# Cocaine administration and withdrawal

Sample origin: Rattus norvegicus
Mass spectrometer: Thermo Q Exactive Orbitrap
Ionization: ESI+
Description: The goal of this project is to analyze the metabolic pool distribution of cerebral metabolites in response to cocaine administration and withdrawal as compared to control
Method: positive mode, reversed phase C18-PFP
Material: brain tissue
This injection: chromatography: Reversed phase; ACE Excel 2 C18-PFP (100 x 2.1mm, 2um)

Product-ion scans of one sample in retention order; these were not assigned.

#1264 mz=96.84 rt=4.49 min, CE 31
55.17  879 | 69.10  999
79.20  730

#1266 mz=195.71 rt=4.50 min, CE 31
89.12  79 | 91.15  53
95.10  38 | 97.00  38
105.13  95 | 123.22  70
133.05  125 | 134.26  97
135.24  119 | 137.11  94
138.20  43 | 139.22  94
148.96  146 | 150.21  108
151.05  999 | 152.04  110
153.20  87 | 154.08  129
159.18  39 | 163.08  509
164.04  672 | 165.13  41
166.06  51 | 167.11  182
168.06  81 | 177.08  434
178.08  291 | 179.03  70

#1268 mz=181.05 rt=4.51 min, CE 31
132.32  49 | 133.13  578
134.13  999 | 135.09  219
148.96  239 | 162.05  47
163.11  88

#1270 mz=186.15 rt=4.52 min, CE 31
109.27  56 | 110.10  863
111.18  87 | 123.14  219
125.18  72 | 126.06  136
127.03  52 | 129.14  42
138.22  56 | 139.15  241
140.18  130 | 141.06  132
142.04  42 | 143.06  106
149.16  153 | 150.35  55
151.15  80 | 153.11  148
154.03  157 | 155.02  108
156.16  35 | 157.06  243
158.09  99 | 159.20  35
167.07  999 | 168.26  626
169.05  885 | 170.12  117

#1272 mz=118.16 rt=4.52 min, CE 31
72.10  999

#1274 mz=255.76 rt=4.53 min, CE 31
109.19  105 | 130.23  73
149.05  59 | 151.16  65
167.14  63 | 181.15  57
194.08  61 | 195.15  160
196.30  61 | 197.22  81
207.12  117 | 209.06  185
210.12  202 | 210.92  180
212.07  77 | 213.02  223
219.29  158 | 222.99  606
223.93  199 | 225.04  102
226.23  131 | 227.04  260
228.11  130 | 229.23  55
237.05  999 | 238.08  383
239.15  199 | 240.94  88

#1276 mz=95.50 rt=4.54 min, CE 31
67.13  999 | 68.17  202
69.34  110 | 91.10  56
95.46  88

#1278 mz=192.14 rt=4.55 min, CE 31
119.06  999 | 120.09  61

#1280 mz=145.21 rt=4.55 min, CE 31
85.12  999 | 86.19  59
99.10  95 | 101.11  88
103.18  51 | 126.23  41
127.10  716

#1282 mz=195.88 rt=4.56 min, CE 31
151.09  113 | 163.87  999
177.10  79 | 178.07  63

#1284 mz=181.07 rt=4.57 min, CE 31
133.07  612 | 134.10  999
135.17  250 | 148.98  268
162.01  48 | 163.07  93

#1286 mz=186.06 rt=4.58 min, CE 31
83.13  42 | 85.17  60
110.11  777 | 111.17  59
113.14  31 | 114.11  31
123.14  91 | 125.21  48
126.14  63 | 129.16  41
139.11  162 | 140.12  94
141.12  90 | 143.12  68
149.22  123 | 151.18  56
153.06  185 | 154.04  92
155.06  48 | 156.41  34
157.10  150 | 158.18  45
159.22  31 | 167.09  999
168.08  260 | 169.02  432
170.05  50
